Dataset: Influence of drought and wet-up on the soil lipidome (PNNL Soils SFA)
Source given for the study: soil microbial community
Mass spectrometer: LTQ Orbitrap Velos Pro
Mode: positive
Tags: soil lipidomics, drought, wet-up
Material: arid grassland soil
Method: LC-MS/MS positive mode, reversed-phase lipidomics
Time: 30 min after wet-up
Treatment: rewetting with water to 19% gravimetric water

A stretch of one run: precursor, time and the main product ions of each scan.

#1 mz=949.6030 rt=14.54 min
670.6790: 157 | 671.4150: 1000 | 672.3391: 110 | 875.6608: 161 |
931.7155: 44

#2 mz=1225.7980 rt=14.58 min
536.4047: 113 | 690.5640: 82 | 713.5601: 114 | 826.5035: 381 |
837.6492: 213 | 949.6952: 68 | 950.6475: 738 | 1096.5006: 58 |
1097.7435: 1000 | 1181.7834: 66 | 1189.8096: 105 | 1193.8191: 86 |
1207.8102: 563 | 1208.9608: 64

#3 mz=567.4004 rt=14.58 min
295.1291: 174 | 307.1753: 78 | 363.2116: 392 | 425.2083: 59 |
426.3445: 144 | 427.3026: 723 | 443.3668: 74 | 498.4929: 163 |
499.3549: 857 | 510.5194: 99 | 511.3012: 1000 | 531.4862: 72 |
548.4974: 367 | 549.4581: 767

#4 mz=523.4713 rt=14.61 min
123.1347: 80 | 125.1127: 47 | 137.0152: 84 | 151.1408: 65 |
207.1109: 108 | 225.1194: 100 | 455.3038: 125 | 467.2393: 96 |
487.3727: 86 | 491.4457: 50 | 504.4323: 57 | 505.4214: 616 |
506.3593: 53 | 523.4744: 1000

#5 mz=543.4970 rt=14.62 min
487.3827: 51 | 497.4668: 43 | 507.5341: 1000 | 524.5527: 67 |
525.5016: 929 | 526.3614: 45 | 543.4994: 227

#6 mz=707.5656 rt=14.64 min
245.1328: 124 | 358.2726: 74 | 463.3914: 83 | 576.4459: 148 |
593.8958: 117 | 594.5209: 1000 | 679.6524: 42 | 688.7427: 69 |
689.6099: 232

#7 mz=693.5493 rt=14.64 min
227.0874: 43 | 245.1486: 177 | 358.2339: 137 | 449.3678: 113 |
562.5247: 203 | 579.8624: 101 | 580.5262: 1000 | 594.5942: 181 |
657.6501: 61 | 665.4684: 57 | 674.7407: 212 | 675.5922: 530

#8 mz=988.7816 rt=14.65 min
686.6070: 89 | 698.6460: 1000 | 699.6299: 385 | 952.9211: 98 |
969.9608: 138 | 970.8759: 590 | 971.8949: 140

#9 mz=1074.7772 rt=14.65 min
622.6129: 138 | 627.4936: 53 | 654.6314: 1000 | 750.6824: 100 |
768.6779: 43 | 786.6974: 99 | 928.7958: 43 | 942.8060: 232 |
1038.7980: 127 | 1042.8531: 51 | 1056.8186: 205

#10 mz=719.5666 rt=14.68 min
245.1322: 169 | 358.2796: 152 | 475.4034: 146 | 588.4860: 203 |
606.4915: 1000 | 700.6093: 52 | 701.5954: 283

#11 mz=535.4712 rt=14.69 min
237.1176: 67 | 299.1880: 256 | 341.1328: 70 | 343.1305: 72 |
399.1935: 112 | 411.2347: 112 | 465.3732: 49 | 467.3029: 1000 |
517.4287: 295 | 535.4647: 208

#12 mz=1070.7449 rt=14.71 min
173.1284: 225 | 201.1228: 239 | 296.1959: 313 | 314.2077: 240 |
382.3671: 293 | 410.3598: 212 | 479.3834: 760 | 512.2844: 199 |
546.4640: 212 | 564.4755: 628 | 592.4667: 230 | 625.3708: 419 |
643.3796: 673 | 1070.7350: 1000

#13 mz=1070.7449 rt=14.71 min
592.5017: 44 | 625.5091: 41 | 643.4445: 446 | 661.4177: 1000 |
887.7563: 41 | 1052.7920: 312

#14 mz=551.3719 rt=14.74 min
347.1506: 240 | 411.3172: 40 | 415.0853: 70 | 425.2480: 525 |
427.2426: 98 | 463.3552: 41 | 479.2805: 42 | 481.3071: 43 |
482.5031: 104 | 483.2908: 1000 | 495.2792: 699 | 515.4433: 43 |
532.5883: 261 | 533.4301: 705

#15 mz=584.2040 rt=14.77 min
237.0788: 1000 | 238.0794: 316 | 239.0756: 535 | 311.0976: 52 |
313.0951: 65

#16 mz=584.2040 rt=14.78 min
237.0512: 180 | 238.0505: 71 | 239.0297: 112 | 373.1132: 47 |
534.4238: 166 | 535.1758: 1000

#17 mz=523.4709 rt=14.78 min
111.0287: 49 | 123.0278: 89 | 125.1443: 38 | 137.0642: 82 |
151.0397: 75 | 207.1118: 117 | 225.2075: 102 | 455.2176: 119 |
467.2745: 38 | 487.4115: 79 | 504.7600: 63 | 505.4289: 469 |
506.4620: 45 | 523.4667: 1000

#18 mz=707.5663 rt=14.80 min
245.1242: 156 | 358.2211: 98 | 463.3868: 84 | 576.4708: 139 |
594.4678: 1000 | 689.6121: 118

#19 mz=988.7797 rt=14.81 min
970.8406: 1000

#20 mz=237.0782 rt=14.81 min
127.1474: 91 | 137.1254: 72 | 139.0945: 41 | 149.0283: 54 |
191.0801: 94 | 193.0623: 111 | 195.0412: 284 | 201.0554: 66 |
206.9242: 64 | 218.1079: 40 | 219.1732: 1000 | 223.0297: 58

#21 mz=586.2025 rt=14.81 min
237.0787: 665 | 238.0793: 431 | 239.0755: 1000 | 240.0764: 223 |
241.0715: 174 | 313.0949: 87 | 315.0919: 43

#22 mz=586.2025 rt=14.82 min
236.9836: 86 | 238.0026: 62 | 238.9752: 141 | 239.9772: 46 |
240.9870: 42 | 536.3716: 181 | 537.1348: 1000 | 567.4866: 61 |
568.4966: 89

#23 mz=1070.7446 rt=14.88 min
578.2726: 49 | 625.4919: 43 | 629.4002: 443 | 643.4353: 331 |
647.4238: 1000 | 661.3922: 788 | 887.7357: 40 | 905.7630: 80 |
1011.7850: 82 | 1052.7744: 553 | 1053.8361: 47

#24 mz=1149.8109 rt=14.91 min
534.0288: 54 | 627.4439: 152 | 628.5919: 101 | 871.6160: 132 |
923.7961: 65 | 938.3163: 53 | 989.8340: 53 | 1063.5497: 59 |
1081.7876: 143 | 1105.0149: 54 | 1114.0265: 107 | 1117.9025: 144 |
1131.8029: 1000 | 1132.6576: 84

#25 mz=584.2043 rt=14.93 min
237.0788: 1000 | 238.0795: 312 | 239.0755: 541 | 311.0978: 52 |
313.0947: 61

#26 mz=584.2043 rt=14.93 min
236.9971: 174 | 237.9899: 62 | 238.9837: 109 | 373.0862: 41 |
535.0933: 1000

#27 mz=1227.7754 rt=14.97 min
536.3770: 142 | 692.3250: 68 | 713.3906: 164 | 826.6039: 493 |
839.5158: 252 | 861.5062: 58 | 951.6328: 47 | 952.6931: 672 |
1071.7043: 41 | 1099.7015: 1000 | 1209.8650: 217

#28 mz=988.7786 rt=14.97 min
111.0438: 6 | 115.0752: 6 | 143.0702: 23 | 988.7759: 1000

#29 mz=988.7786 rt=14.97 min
970.9161: 1000

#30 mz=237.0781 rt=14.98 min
113.1042: 130 | 119.1583: 69 | 123.1018: 162 | 139.1738: 102 |
155.0334: 226 | 159.0805: 189 | 177.1053: 143 | 181.0009: 86 |
191.2053: 146 | 195.0928: 1000 | 201.1663: 409 | 209.1748: 73 |
218.1931: 293 | 219.1391: 937

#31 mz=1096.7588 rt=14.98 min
592.4604: 52 | 625.4722: 42 | 643.4477: 439 | 647.4840: 61 |
661.4581: 1000 | 931.7764: 43 | 1078.8302: 252

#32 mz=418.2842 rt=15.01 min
152.9533: 1000 | 154.0026: 195 | 193.0993: 325 | 194.0449: 127 |
207.1491: 125 | 221.0971: 101 | 285.1964: 86 | 372.3163: 76 |
389.3492: 295 | 390.3335: 477 | 399.3329: 399 | 400.3579: 716 |
401.2820: 241 | 402.2299: 106

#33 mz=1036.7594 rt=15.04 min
558.3494: 54 | 609.5150: 361 | 627.4540: 1000 | 905.7491: 65 |
1018.7836: 307

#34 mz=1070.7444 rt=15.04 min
578.3046: 47 | 629.3303: 353 | 647.3881: 1000 | 661.4034: 69 |
905.6471: 50 | 1052.7285: 376

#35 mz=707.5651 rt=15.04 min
132.1016: 54 | 199.1804: 232 | 227.1751: 111 | 245.1856: 269 |
350.3052: 67 | 368.3152: 42 | 435.3941: 1000 | 463.3886: 426

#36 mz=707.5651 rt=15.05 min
227.1294: 50 | 245.1396: 187 | 358.2642: 159 | 463.4098: 149 |
576.4506: 206 | 594.4922: 1000 | 688.6351: 43 | 689.5971: 208

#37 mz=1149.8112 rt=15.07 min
289.0771: 82 | 627.4082: 396 | 649.5688: 82 | 673.6685: 88 |
683.6620: 89 | 770.1469: 118 | 811.7133: 101 | 836.5447: 84 |
988.8876: 110 | 1091.7913: 145 | 1105.8453: 87 | 1117.9626: 99 |
1127.9327: 96 | 1131.8708: 1000

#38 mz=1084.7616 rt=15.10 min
643.4652: 249 | 657.4925: 57 | 661.4284: 1000 | 675.4185: 69 |
1066.7594: 187 | 1084.7454: 125

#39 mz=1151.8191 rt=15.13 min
590.3002: 59 | 777.1744: 152 | 782.5392: 125 | 903.8687: 56 |
989.0683: 104 | 1023.6600: 70 | 1082.5447: 128 | 1093.8389: 98 |
1095.7576: 81 | 1105.8773: 73 | 1116.0127: 116 | 1119.9146: 72 |
1133.8806: 1000 | 1134.8945: 92

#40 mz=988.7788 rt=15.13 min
143.0701: 20 | 988.7767: 1000

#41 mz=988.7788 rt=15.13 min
970.9343: 1000

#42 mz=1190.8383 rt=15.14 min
580.4957: 65 | 662.6088: 210 | 680.5443: 338 | 758.6292: 96 |
768.7579: 58 | 772.6110: 78 | 840.7587: 57 | 854.6172: 82 |
872.6868: 75 | 1078.7089: 59 | 1113.9641: 58 | 1154.8906: 122 |
1158.8887: 185 | 1172.7585: 1000

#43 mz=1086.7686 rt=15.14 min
643.4104: 101 | 644.4382: 175 | 645.4188: 155 | 661.4315: 374 |
662.4475: 1000 | 663.5036: 762 | 676.5624: 56 | 1018.7820: 44 |
1040.8165: 49 | 1050.6547: 47 | 1054.4832: 52 | 1068.7925: 542

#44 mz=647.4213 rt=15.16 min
479.2335: 67 | 535.2960: 571 | 591.3589: 1000 | 647.4207: 833

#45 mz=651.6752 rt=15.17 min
326.3412: 229 | 376.3927: 125 | 435.4297: 87 | 436.4142: 232 |
439.4243: 194 | 481.4361: 99 | 510.4868: 162 | 591.5447: 475 |
609.5552: 1000

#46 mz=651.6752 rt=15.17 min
326.3191: 1000 | 510.5180: 68 | 591.5418: 72 | 609.5538: 193 |
615.5903: 47 | 633.5351: 457

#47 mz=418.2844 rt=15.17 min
152.9863: 863 | 154.0875: 169 | 193.1002: 294 | 194.0290: 111 |
362.3238: 303 | 375.3743: 110 | 376.3981: 130 | 386.2163: 113 |
389.2448: 346 | 390.3347: 450 | 399.3911: 654 | 400.3507: 1000 |
401.2808: 563 | 402.3545: 138

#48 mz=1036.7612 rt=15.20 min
558.3647: 66 | 595.3040: 51 | 609.3903: 399 | 613.3540: 142 |
627.3870: 1000 | 905.7209: 40 | 978.7758: 44 | 1000.8190: 48 |
1004.5912: 43 | 1018.7495: 608 | 1019.7503: 67

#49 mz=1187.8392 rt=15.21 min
426.3680: 42 | 587.4686: 43 | 728.5909: 46 | 825.6342: 46 |
827.6036: 47 | 971.6832: 45 | 1042.6985: 71 | 1111.8147: 63 |
1119.7928: 101 | 1152.0560: 192 | 1155.9448: 132 | 1169.8314: 1000 |
1170.9312: 74

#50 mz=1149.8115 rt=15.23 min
439.2579: 128 | 595.6198: 183 | 784.8566: 225 | 852.9639: 125 |
873.7077: 195 | 988.7725: 117 | 1028.0000: 131 | 1061.6982: 170 |
1081.8103: 156 | 1089.9955: 126 | 1093.7725: 268 | 1113.9180: 438 |
1131.9266: 1000 | 1132.8065: 132

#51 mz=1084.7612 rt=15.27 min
643.5198: 239 | 661.4320: 1000 | 675.4927: 55 | 1034.9894: 45 |
1048.9972: 49 | 1066.8281: 195

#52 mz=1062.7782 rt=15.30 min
558.4597: 41 | 591.4274: 53 | 609.4093: 389 | 627.4798: 1000 |
931.8133: 58 | 1044.8246: 323 | 1045.7272: 45

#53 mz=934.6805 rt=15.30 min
381.1808: 63 | 501.5985: 42 | 519.5256: 95 | 537.4949: 1000 |
727.6268: 101 | 916.8220: 149 | 917.7265: 89

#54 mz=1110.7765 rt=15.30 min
627.6465: 56 | 628.5127: 73 | 629.4764: 62 | 643.3802: 204 |
661.4516: 1000 | 1052.8248: 178 | 1092.8635: 293 | 1110.7911: 741

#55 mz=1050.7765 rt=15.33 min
609.4598: 225 | 627.5044: 1000 | 1032.8333: 227

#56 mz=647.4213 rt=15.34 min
379.3494: 44 | 423.2029: 92 | 479.2940: 391 | 535.3485: 485 |
536.4592: 46 | 579.5425: 61 | 591.4072: 1000 | 605.7323: 60 |
628.7846: 127 | 629.5876: 431

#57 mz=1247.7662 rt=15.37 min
556.3673: 97 | 692.3919: 81 | 733.5286: 144 | 839.6621: 239 |
846.6610: 426 | 861.5974: 50 | 952.6172: 634 | 953.6611: 40 |
1086.9745: 44 | 1099.6943: 1000 | 1229.9257: 217

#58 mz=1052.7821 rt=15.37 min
100.0431: 185 | 132.1014: 1000 | 153.0942: 207 | 201.2297: 194 |
205.2605: 250 | 315.7018: 196 | 530.2609: 194 | 630.6754: 201 |
726.5280: 344 | 834.1227: 215 | 896.5206: 367 | 912.4973: 281 |
914.5184: 217 | 1033.7021: 190

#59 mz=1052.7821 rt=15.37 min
609.4379: 75 | 610.5622: 196 | 611.4114: 108 | 627.5368: 340 |
628.5278: 884 | 629.5383: 744 | 726.6021: 74 | 915.0346: 68 |
921.7740: 47 | 1008.8213: 44 | 1016.7927: 71 | 1020.7689: 47 |
1034.7500: 1000 | 1035.6880: 93

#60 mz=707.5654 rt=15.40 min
132.1016: 82 | 199.1803: 321 | 200.1635: 41 | 227.1753: 157 |
245.1855: 371 | 350.3054: 74 | 368.3155: 56 | 435.3939: 1000 |
463.3884: 958 | 481.3986: 52

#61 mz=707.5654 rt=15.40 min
245.1236: 150 | 358.2583: 98 | 463.3755: 95 | 576.5125: 152 |
593.8890: 119 | 594.5021: 1000 | 688.5981: 53 | 689.5883: 264

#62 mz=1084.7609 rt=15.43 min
592.3190: 52 | 625.4226: 45 | 643.3828: 418 | 657.4833: 56 |
661.3993: 1000 | 675.4012: 159 | 1066.8622: 224

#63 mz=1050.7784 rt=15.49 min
609.4631: 298 | 627.5119: 1000 | 919.7499: 73 | 1015.7189: 45 |
1032.9280: 339 | 1033.9126: 56

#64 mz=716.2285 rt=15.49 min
184.0731: 342 | 237.0788: 480 | 264.2680: 224 | 281.0505: 195 |
282.2783: 553 | 300.2892: 375 | 341.0173: 404 | 353.3404: 391 |
355.0690: 957 | 359.0274: 163 | 429.0881: 319 | 662.6072: 775 |
680.6173: 1000 | 698.6301: 471

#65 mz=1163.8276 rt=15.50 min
629.6996: 44 | 884.3776: 58 | 885.4112: 54 | 1037.8054: 52 |
1087.6519: 50 | 1094.7303: 53 | 1103.7218: 44 | 1105.2206: 44 |
1119.0518: 51 | 1128.1245: 148 | 1132.0479: 87 | 1136.6156: 63 |
1145.8090: 1000 | 1146.8046: 235

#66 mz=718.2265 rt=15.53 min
357.0979: 159 | 373.0909: 187 | 429.1065: 280 | 430.1232: 284 |
431.1148: 680 | 445.2520: 227 | 447.1391: 428 | 653.1395: 149 |
668.1364: 183 | 669.1719: 1000 | 681.7064: 223 | 683.1582: 684 |
699.6606: 608 | 700.7056: 389

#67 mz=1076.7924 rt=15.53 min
609.3648: 209 | 627.4630: 1000 | 945.7494: 56 | 1058.8258: 272 |
1059.8162: 62

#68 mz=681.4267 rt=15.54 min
569.3812: 159 | 625.4166: 1000 | 647.4976: 115 | 662.6886: 45 |
663.6456: 167

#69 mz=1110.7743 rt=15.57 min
592.4959: 54 | 625.4525: 50 | 643.4326: 493 | 661.4826: 1000 |
675.4425: 56 | 1092.8376: 276

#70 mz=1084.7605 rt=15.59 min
592.3920: 69 | 643.3928: 389 | 661.3685: 1000 | 1066.7621: 196

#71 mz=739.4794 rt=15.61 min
427.3710: 67 | 445.3381: 42 | 679.5750: 46 | 680.5399: 85 |
681.6165: 380 | 693.7017: 95 | 694.6180: 95 | 702.6232: 49 |
703.6360: 162 | 706.9758: 71 | 707.6934: 123 | 720.7161: 568 |
721.6152: 1000 | 722.5618: 77

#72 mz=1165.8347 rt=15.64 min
658.4324: 65 | 793.3190: 66 | 887.5460: 110 | 983.7365: 50 |
1096.7015: 52 | 1097.7158: 93 | 1105.8019: 84 | 1107.8096: 55 |
1129.6750: 90 | 1130.5303: 70 | 1133.9164: 163 | 1147.8268: 1000 |
1148.7681: 53 | 1156.2360: 49

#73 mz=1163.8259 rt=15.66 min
493.2063: 78 | 663.8176: 104 | 764.5354: 78 | 795.5780: 71 |
821.8394: 82 | 847.5696: 120 | 887.9599: 88 | 918.5250: 74 |
1043.8197: 105 | 1090.4619: 143 | 1127.8551: 173 | 1131.7089: 138 |
1145.8854: 1000 | 1146.8879: 185

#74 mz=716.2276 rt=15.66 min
149.0448: 64 | 184.0731: 1000 | 223.0624: 50 | 237.0789: 373 |
266.9977: 106 | 281.0504: 175 | 282.2796: 61 | 285.0084: 79 |
299.0609: 72 | 341.0169: 306 | 355.0695: 519 | 359.0278: 126 |
429.0888: 42

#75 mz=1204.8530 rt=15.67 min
648.5121: 101 | 684.6120: 96 | 776.6489: 128 | 784.7537: 81 |
790.7414: 83 | 918.9086: 91 | 968.7484: 122 | 1001.0076: 92 |
1136.7609: 157 | 1146.8922: 98 | 1161.0616: 96 | 1168.8390: 119 |
1186.8230: 1000 | 1187.8198: 165

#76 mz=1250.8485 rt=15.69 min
827.5110: 142 | 837.4388: 234 | 848.6389: 58 | 872.8396: 95 |
922.9898: 94 | 1101.8220: 112 | 1102.8656: 62 | 1165.0223: 118 |
1174.7809: 81 | 1181.7749: 64 | 1214.9915: 69 | 1218.8156: 96 |
1232.9512: 1000 | 1233.7832: 246

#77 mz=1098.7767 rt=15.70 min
643.3702: 228 | 649.5151: 50 | 653.5075: 46 | 661.4430: 1000 |
671.4618: 211 | 675.4709: 72 | 689.4883: 445 | 804.6688: 47 |
933.8148: 63 | 985.8828: 68 | 1063.0121: 53 | 1066.7849: 48 |
1080.8323: 450 | 1081.7653: 76

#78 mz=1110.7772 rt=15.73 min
592.3707: 50 | 625.4777: 46 | 643.4656: 467 | 661.3816: 1000 |
675.4514: 43 | 1092.7957: 298

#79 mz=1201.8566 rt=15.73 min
659.5461: 89 | 907.8488: 118 | 1056.7332: 175 | 1084.6091: 133 |
1118.0051: 95 | 1133.8812: 96 | 1142.1642: 99 | 1143.8877: 80 |
1151.9926: 93 | 1158.7986: 106 | 1165.7548: 215 | 1170.0168: 131 |
1183.9103: 1000 | 1185.0604: 83

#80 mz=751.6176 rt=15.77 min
605.6586: 103 | 629.6127: 217 | 647.6373: 1000 | 665.6094: 414 |
709.6476: 479 | 732.7731: 47 | 733.6268: 455

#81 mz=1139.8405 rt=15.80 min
626.1702: 199 | 643.3923: 356 | 644.3461: 343 | 661.3748: 483 |
662.4936: 228 | 793.8080: 196 | 865.8066: 117 | 925.7736: 132 |
1070.6896: 98 | 1081.7498: 190 | 1103.7201: 149 | 1107.6982: 139 |
1121.8521: 1000 | 1122.9131: 147

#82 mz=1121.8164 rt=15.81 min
1063.8994: 533 | 1103.8157: 1000

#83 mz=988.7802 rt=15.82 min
143.0702: 20 | 988.7777: 1000

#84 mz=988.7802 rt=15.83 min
970.8674: 1000

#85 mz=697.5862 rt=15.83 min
250.1188: 94 | 498.4523: 71 | 566.5027: 93 | 592.5352: 49 |
630.6310: 112 | 648.6113: 1000 | 661.6372: 67 | 678.7288: 129 |
679.6452: 470 | 680.5746: 111

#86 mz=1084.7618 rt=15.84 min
592.3666: 42 | 615.4083: 76 | 625.4273: 48 | 633.4092: 90 |
643.4546: 439 | 661.4366: 1000 | 1066.8195: 251

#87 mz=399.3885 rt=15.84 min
95.0849: 39 | 109.1009: 43 | 135.1165: 63 | 136.1198: 47 |
147.1165: 68 | 148.1200: 66 | 149.1316: 36 | 161.1322: 53 |
162.1356: 65 | 176.1511: 35 | 216.1824: 50 | 244.2134: 45 |
258.2290: 41 | 399.3924: 1000

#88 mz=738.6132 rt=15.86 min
679.7277: 41 | 680.5867: 61 | 702.6830: 52 | 719.7969: 191 |
720.6179: 1000 | 721.5943: 90

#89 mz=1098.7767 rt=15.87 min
615.5317: 66 | 634.5467: 119 | 635.4957: 74 | 643.4873: 195 |
657.4722: 158 | 661.5121: 852 | 671.4674: 123 | 675.4821: 794 |
689.4930: 399 | 703.5079: 99 | 820.6668: 80 | 934.0024: 66 |
1030.8207: 79 | 1080.8569: 1000

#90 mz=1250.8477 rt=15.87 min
837.5590: 85 | 971.3917: 49 | 972.7359: 57 | 1138.2239: 56 |
1150.8271: 46 | 1156.0182: 44 | 1164.1730: 188 | 1164.9695: 214 |
1182.5311: 64 | 1185.3263: 45 | 1193.0283: 67 | 1214.9805: 137 |
1232.8827: 1000 | 1233.9076: 173

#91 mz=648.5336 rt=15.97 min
250.1499: 172 | 296.2276: 61 | 377.2912: 67 | 470.4540: 64 |
478.3560: 101 | 498.4013: 76 | 507.4712: 157 | 510.4626: 62 |
538.5005: 76 | 552.4066: 63 | 592.5555: 261 | 606.5599: 115 |
630.5418: 1000 | 631.4906: 82
